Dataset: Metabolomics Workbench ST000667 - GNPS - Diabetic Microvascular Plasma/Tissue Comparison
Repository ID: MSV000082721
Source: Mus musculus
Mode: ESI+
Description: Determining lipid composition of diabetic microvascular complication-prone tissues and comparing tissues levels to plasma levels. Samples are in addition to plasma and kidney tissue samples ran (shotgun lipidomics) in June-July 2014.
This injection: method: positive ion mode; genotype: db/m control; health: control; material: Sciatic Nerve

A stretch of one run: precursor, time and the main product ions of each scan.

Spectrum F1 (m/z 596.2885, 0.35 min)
# strong (over 15%)
155.0611,173.0700,217.0945,345.1344,389.1581,433.1812,451.1902,561.2217,579.2305
# weak (up to 15%)
323.1511

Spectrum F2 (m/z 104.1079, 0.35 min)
# strong (over 15%)
58.0643,60.0798
# weak (up to 15%)
59.0720

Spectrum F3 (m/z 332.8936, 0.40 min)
# strong (over 15%)
136.9406,234.9177,332.8943

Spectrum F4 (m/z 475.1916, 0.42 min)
# strong (over 15%)
114.8924,136.9405,294.8736,294.9286,376.9294,392.9081,475.1940
# weak (up to 15%)
112.8970,278.9511,310.8547

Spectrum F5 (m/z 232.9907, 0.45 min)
# strong (over 15%)
232.9912
# weak (up to 15%)
116.8905,150.9637,150.9741,172.9065

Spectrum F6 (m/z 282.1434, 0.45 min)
# strong (over 15%)
124.1186,180.9769,191.1263,207.9851,212.1267,212.1358
# weak (up to 15%)
99.0093,117.0928,200.0726,245.9480

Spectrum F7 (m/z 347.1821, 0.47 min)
# strong (over 15%)
120.9663,287.0757,347.1817
# weak (up to 15%)
136.9397,166.9505,249.0255,249.0777,287.1049,287.1315,330.2129

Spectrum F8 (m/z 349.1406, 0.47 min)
# strong (over 15%)
332.1957,349.1456
# weak (up to 15%)
122.9651,168.9549,204.9018,251.1102,258.1194,267.1485,304.9228,307.9838

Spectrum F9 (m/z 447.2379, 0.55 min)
# strong (over 15%)
59.0623,447.2397
# weak (up to 15%)
60.0598,60.0673,105.0710,343.0067,346.1136,429.2676,430.1760,430.1936

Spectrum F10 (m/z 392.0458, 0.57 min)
# strong (over 15%)
271.9430,374.2225,374.2419,375.2467,376.2604
# weak (up to 15%)
85.0423,149.0217,172.9799,292.1996,374.2517

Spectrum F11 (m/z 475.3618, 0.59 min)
# strong (over 15%)
376.2603,415.2118,475.3660
# weak (up to 15%)
59.0630,100.1125,293.1886,302.1912,307.1066,414.2060,458.2374

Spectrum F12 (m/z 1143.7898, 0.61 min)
# strong (over 15%)
376.2603,393.2872,751.5127,768.5391,1143.7897
